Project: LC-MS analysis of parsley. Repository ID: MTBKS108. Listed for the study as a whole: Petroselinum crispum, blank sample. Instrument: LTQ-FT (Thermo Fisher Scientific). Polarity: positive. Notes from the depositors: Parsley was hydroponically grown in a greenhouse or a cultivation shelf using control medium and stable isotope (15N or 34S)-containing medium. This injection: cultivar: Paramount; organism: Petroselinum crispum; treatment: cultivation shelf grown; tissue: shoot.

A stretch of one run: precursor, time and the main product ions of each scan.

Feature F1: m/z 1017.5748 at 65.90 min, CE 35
308.227	0.51
342.157	0.04
415.784	0.04
529.436	0.07
530.486	0.06
591.664	0.05
690.577	0.07
707.465	0.07
708.494	0.09
714.766	0.05
725.305	0.16
726.288	0.12
744.560	0.07
819.479	0.07
836.434	0.13
837.385	0.26
854.525	0.87
855.506	1.00
878.640	0.10
887.495	0.24
888.304	0.14
889.050	0.08
942.468	0.16
980.405	0.06
981.704	0.19
992.005	0.14
998.426	0.26
999.396	0.46

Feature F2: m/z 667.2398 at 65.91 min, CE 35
231.212	0.16
276.863	0.14
287.262	0.31
291.209	0.37
323.306	0.39
365.103	0.12
419.489	0.14
423.261	0.14
462.429	0.16
468.314	0.15
505.125	1.00
511.103	0.24
513.313	0.21
525.708	0.22
535.446	0.17
539.151	0.16
568.573	0.21
592.193	0.11
605.474	0.18
612.290	0.15
622.517	0.16
635.296	0.17
636.302	0.57
637.497	0.18
649.007	0.40
650.123	0.13
657.639	0.45
658.509	0.12

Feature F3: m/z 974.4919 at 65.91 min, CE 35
307.202	0.01
580.247	0.01
647.528	0.01
665.468	0.23
683.459	0.29
731.301	0.02
737.612	0.05
742.422	0.02
793.913	0.02
794.609	0.09
812.408	1.00
827.507	0.06
845.340	0.16
899.522	0.03

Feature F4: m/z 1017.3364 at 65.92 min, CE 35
308.104	0.59
341.417	0.03
376.237	0.02
461.391	0.08
470.298	0.05
529.510	0.05
554.493	0.02
689.550	0.10
707.460	0.16
708.371	0.03
725.372	0.15
761.549	0.04
779.671	0.04
818.524	0.11
836.497	0.37
851.557	0.05
854.348	1.00
855.490	0.13
869.468	0.08
887.405	0.33
888.105	0.03
941.326	0.10
942.146	0.03
980.490	0.10
981.455	0.03
998.469	0.62
999.511	0.08
1007.902	0.02

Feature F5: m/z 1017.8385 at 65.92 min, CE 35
308.193	0.40
308.993	0.05
377.451	0.03
462.289	0.08
471.342	0.03
686.971	0.03
708.466	0.11
725.270	0.05
726.127	0.09
726.747	0.05
762.385	0.03
769.306	0.03
780.242	0.03
819.443	0.06
836.408	0.04
837.360	0.10
852.466	0.03
855.354	1.00
870.688	0.03
888.367	0.19
908.709	0.03
942.308	0.06
947.534	0.03
957.987	0.06
970.898	0.10
981.597	0.10
995.628	0.03
999.558	0.51

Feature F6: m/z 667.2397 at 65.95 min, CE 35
302.232	0.09
307.154	0.07
375.342	0.07
377.184	0.09
432.150	0.13
434.252	0.09
453.223	0.06
472.427	0.09
487.678	0.10
505.045	1.00
517.211	0.07
522.513	0.09
525.395	0.17
535.265	0.21
580.364	0.08
582.444	0.10
584.854	0.17
604.222	0.11
612.461	0.06
621.329	0.16
623.000	0.20
630.310	0.07
631.157	0.12
632.877	0.05
635.980	0.10
643.132	0.10
648.701	0.47
649.504	0.17

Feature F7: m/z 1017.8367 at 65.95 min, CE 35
308.080	0.29
309.009	0.14
452.168	0.05
529.547	0.05
530.296	0.08
568.472	0.05
690.375	0.19
708.610	0.11
726.245	0.30
778.138	0.06
819.448	0.15
821.951	0.05
836.564	0.13
837.549	0.37
851.200	0.08
854.590	0.29
855.451	1.00
870.403	0.10
878.825	0.14
888.219	0.17
930.801	0.05
933.570	0.08
942.598	0.12
970.690	0.10
971.323	0.06
981.352	0.11
998.938	0.17
999.542	0.37

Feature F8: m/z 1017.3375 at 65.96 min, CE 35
308.146	0.51
341.121	0.02
461.451	0.10
470.063	0.08
512.084	0.02
529.484	0.12
622.284	0.03
641.238	0.02
689.334	0.06
707.564	0.14
708.417	0.02
725.348	0.11
761.527	0.04
818.545	0.03
825.732	0.04
836.427	0.37
854.370	1.00
855.403	0.15
869.469	0.12
887.320	0.31
888.371	0.04
923.675	0.03
924.861	0.03
941.376	0.04
980.603	0.06
998.427	0.44
999.567	0.10
1000.746	0.02

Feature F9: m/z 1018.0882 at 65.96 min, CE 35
308.124	0.53
309.331	0.09
623.489	0.04
641.444	0.06
707.768	0.06
708.552	0.11
726.417	0.05
765.882	0.10
769.763	0.08
816.015	0.06
819.483	0.09
836.340	0.08
837.569	0.32
851.490	0.18
852.555	0.05
854.324	0.10
855.406	1.00
856.465	0.04
878.490	0.04
879.625	0.10
880.478	0.04
888.315	0.18
914.424	0.10
942.390	0.06
970.667	0.11
971.461	0.08
981.637	0.17
999.456	0.82

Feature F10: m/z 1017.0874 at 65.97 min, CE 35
308.124	0.53
386.097	0.02
389.294	0.01
529.460	0.13
689.410	0.07
693.290	0.02
707.247	0.10
707.981	0.03
715.975	0.02
725.300	0.32
768.389	0.04
773.262	0.01
784.413	0.03
818.484	0.09
825.580	0.04
836.485	0.45
851.473	0.09
854.387	1.00
869.320	0.01
887.385	0.31
905.666	0.02
923.565	0.02
930.438	0.02
941.584	0.07
966.823	0.02
980.518	0.14
998.271	0.46
999.111	0.03

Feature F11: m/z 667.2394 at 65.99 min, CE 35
286.953	0.08
289.180	0.09
311.373	0.10
312.245	0.11
325.319	0.11
368.099	0.07
373.033	0.08
419.121	0.12
446.834	0.10
449.385	0.08
450.307	0.08
476.124	0.13
482.111	0.07
505.141	0.39
528.967	0.14
534.463	0.18
543.453	0.13
569.574	0.10
570.857	0.19
571.742	0.07
607.581	0.08
609.284	0.08
622.239	0.07
623.503	0.18
643.874	0.11
645.376	0.22
648.987	1.00
649.748	0.18

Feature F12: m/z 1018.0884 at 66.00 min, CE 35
308.064	0.47
309.004	0.14
438.214	0.05
479.500	0.05
530.393	0.05
690.389	0.05
708.481	0.16
725.428	0.13
726.447	0.20
778.165	0.12
816.244	0.06
836.854	0.07
837.520	0.37
851.297	0.10
852.358	0.07
854.522	0.31
855.339	1.00
856.082	0.08
870.400	0.07
878.747	0.13
879.656	0.17
888.535	0.24
914.434	0.12
957.610	0.10
970.956	0.31
981.563	0.10
999.029	0.22
999.663	0.31

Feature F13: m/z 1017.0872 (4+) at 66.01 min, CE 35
308.168	0.43
358.329	0.02
376.301	0.03
443.245	0.02
461.521	0.13
501.601	0.01
529.624	0.06
689.472	0.05
707.185	0.09
707.787	0.02
725.415	0.16
768.286	0.03
779.559	0.04
800.446	0.02
818.447	0.08
819.266	0.02
836.440	0.24
851.712	0.02
854.388	1.00
855.584	0.02
869.555	0.07
878.289	0.02
884.499	0.02
887.390	0.19
930.459	0.03
941.546	0.05
980.540	0.08
998.405	0.35

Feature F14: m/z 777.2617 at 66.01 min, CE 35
271.126	1.00
519.151	0.39
529.157	0.07
529.804	0.01
638.513	0.01
644.204	0.01
716.508	0.02
758.467	0.03
759.596	0.05

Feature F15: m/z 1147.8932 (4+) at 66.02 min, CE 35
691.445	0.04
770.465	0.12
771.383	0.10
784.709	0.05
827.076	0.23
849.033	0.08
861.895	0.05
876.595	0.33
877.320	0.04
897.359	0.05
903.810	0.04
905.160	0.09
912.225	0.09
926.105	0.55
961.640	0.60
962.524	0.06
1334.271	0.58
1335.017	1.00
1357.882	0.05
1370.158	0.53
1371.010	0.17
1419.616	0.68
1420.517	0.11
1469.123	0.25
1470.028	0.04
1526.005	0.12
1610.101	0.09
1673.944	0.04

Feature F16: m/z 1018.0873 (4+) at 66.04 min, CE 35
308.227	0.37
309.130	0.08
708.449	0.07
726.517	0.09
777.969	0.10
819.477	0.13
822.545	0.06
837.424	0.36
854.480	0.13
855.429	1.00
870.469	0.07
878.781	0.36
888.273	0.24
914.875	0.07
957.726	0.16
970.457	0.21
971.309	0.13
981.463	0.09
999.518	0.27
1063.816	0.34
1120.022	0.10
1121.157	0.08
1155.600	0.22
1156.333	0.06
1183.665	0.09
1247.399	0.09
1269.067	0.10
1297.985	0.08

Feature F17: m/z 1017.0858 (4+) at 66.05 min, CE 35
308.225	0.40
341.092	0.01
461.518	0.07
470.153	0.06
529.535	0.05
545.320	0.01
639.405	0.03
663.501	0.01
689.513	0.05
692.140	0.02
707.489	0.14
725.397	0.24
743.788	0.01
818.535	0.09
825.534	0.02
836.483	0.26
851.439	0.02
854.372	1.00
869.417	0.07
886.741	0.04
887.443	0.22
913.839	0.02
930.432	0.04
941.718	0.03
980.071	0.02
980.689	0.11
998.479	0.43
1242.712	0.02

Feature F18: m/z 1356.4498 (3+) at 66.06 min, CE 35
570.562	0.06
1183.577	0.17
1192.312	0.10
1198.337	1.00
1218.775	0.13
1219.396	0.04
1226.202	0.04
1231.952	0.34
1247.313	0.26
1248.097	0.20
1269.653	0.04
1297.443	0.05
1303.601	0.20
1304.409	0.15
1338.226	0.07
1404.227	0.15
1460.455	0.13
1461.298	0.05
1534.760	0.04
1555.185	0.04
1590.814	0.04
1648.037	0.23
1648.886	0.10
1705.001	0.05
1748.442	0.06
1796.570	0.52
1797.378	0.90
1847.925	0.08

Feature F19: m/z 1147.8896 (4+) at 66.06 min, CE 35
404.385	0.04
686.659	0.06
699.811	0.03
770.572	0.17
792.424	0.04
813.123	0.06
827.433	0.09
862.275	0.03
876.689	0.17
889.365	0.03
917.285	0.05
926.163	0.24
938.622	0.05
952.750	0.07
961.618	0.49
987.076	0.04
1130.092	0.06
1137.686	0.03
1334.576	1.00
1349.861	0.05
1357.816	0.03
1370.105	0.43
1419.331	0.22
1420.084	0.08
1442.468	0.05
1525.764	0.20
1582.530	0.08
1674.037	0.05

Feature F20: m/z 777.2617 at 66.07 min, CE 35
271.055	1.00
313.066	0.01
349.159	0.01
433.266	0.02
519.180	0.45
529.318	0.04
691.295	0.01
758.438	0.03
759.326	0.04
761.597	0.01
767.984	0.01

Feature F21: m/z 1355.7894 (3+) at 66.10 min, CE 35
1146.665	0.03
1155.012	0.04
1183.391	0.10
1184.222	0.03
1193.016	0.04
1198.344	0.60
1199.220	0.03
1218.869	0.05
1232.111	0.24
1247.593	0.51
1264.000	0.05
1297.331	0.04
1303.574	0.11
1304.360	0.05
1338.737	0.04
1403.760	0.08
1404.439	0.10
1460.632	0.11
1461.560	0.03
1534.318	0.06
1572.948	0.04
1591.147	0.05
1647.945	0.08
1648.638	0.20
1788.583	0.03
1796.930	1.00
1797.924	0.10
1847.292	0.07

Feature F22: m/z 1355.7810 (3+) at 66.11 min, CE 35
570.692	0.04
736.332	0.02
1183.548	0.08
1192.174	0.06
1198.340	0.57
1218.818	0.05
1219.767	0.02
1226.261	0.02
1231.381	0.03
1232.008	0.18
1247.391	0.24
1248.136	0.05
1297.185	0.03
1303.622	0.10
1337.836	0.03
1403.939	0.13
1441.860	0.03
1460.432	0.06
1461.115	0.03
1555.232	0.04
1572.599	0.04
1590.951	0.08
1648.208	0.14
1748.375	0.04
1788.313	0.03
1796.804	1.00
1798.072	0.03
1847.181	0.09

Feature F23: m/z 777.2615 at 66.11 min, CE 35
259.236	0.01
271.133	1.00
283.184	0.01
313.300	0.03
403.313	0.01
457.047	0.01
475.152	0.01
501.115	0.02
503.094	0.02
519.123	0.39
519.788	0.01
529.342	0.12
534.901	0.01
611.132	0.01
643.308	0.02
656.478	0.01
696.316	0.01
758.692	0.03
759.432	0.02

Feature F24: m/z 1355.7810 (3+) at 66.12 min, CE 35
570.551	0.06
1183.188	0.05
1183.833	0.10
1192.527	0.10
1198.297	0.91
1198.920	0.32
1219.007	0.19
1232.095	0.34
1247.154	0.18
1247.915	0.54
1297.605	0.07
1303.585	0.12
1304.582	0.19
1338.667	0.07
1403.999	0.13
1404.754	0.06
1461.031	0.20
1534.326	0.10
1591.306	0.09
1592.099	0.05
1648.238	0.26
1649.120	0.12
1748.420	0.05
1788.399	0.07
1796.945	1.00
1797.729	0.73
1847.436	0.12
1848.154	0.09

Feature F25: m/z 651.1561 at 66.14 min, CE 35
271.084	1.00
403.304	0.03
433.201	0.04
475.271	0.04
501.341	0.01
519.175	0.69
565.161	0.06
607.103	0.01
632.527	0.01
633.276	0.02

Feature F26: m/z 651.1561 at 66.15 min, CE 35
271.067	1.00
272.162	0.31
313.088	0.02
337.167	0.01
403.222	0.02
433.159	0.05
434.017	0.02
475.227	0.03
519.204	0.62
520.265	0.32
565.184	0.06
566.370	0.03
607.050	0.02
633.233	0.02
634.205	0.02

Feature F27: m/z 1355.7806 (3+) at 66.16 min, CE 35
570.536	0.07
1155.136	0.07
1183.406	0.15
1192.477	0.10
1198.368	1.00
1219.057	0.19
1232.039	0.27
1247.514	0.56
1248.578	0.06
1297.172	0.07
1303.392	0.05
1304.129	0.14
1338.057	0.06
1338.787	0.05
1403.633	0.03
1404.415	0.10
1460.753	0.20
1534.313	0.11
1554.856	0.04
1591.155	0.13
1647.974	0.14
1648.736	0.14
1704.614	0.04
1748.499	0.10
1796.539	0.41
1797.280	0.95
1847.187	0.07
1847.894	0.07

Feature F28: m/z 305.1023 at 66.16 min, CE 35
202.990	1.00
287.207	0.02

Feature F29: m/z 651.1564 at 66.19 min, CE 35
271.066	1.00
403.283	0.03
433.206	0.06
475.227	0.03
519.143	0.62
565.177	0.06
607.305	0.01
632.733	0.02

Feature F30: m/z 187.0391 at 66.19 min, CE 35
114.882	0.23
130.997	0.12
142.935	1.00
158.015	0.04
159.058	0.13
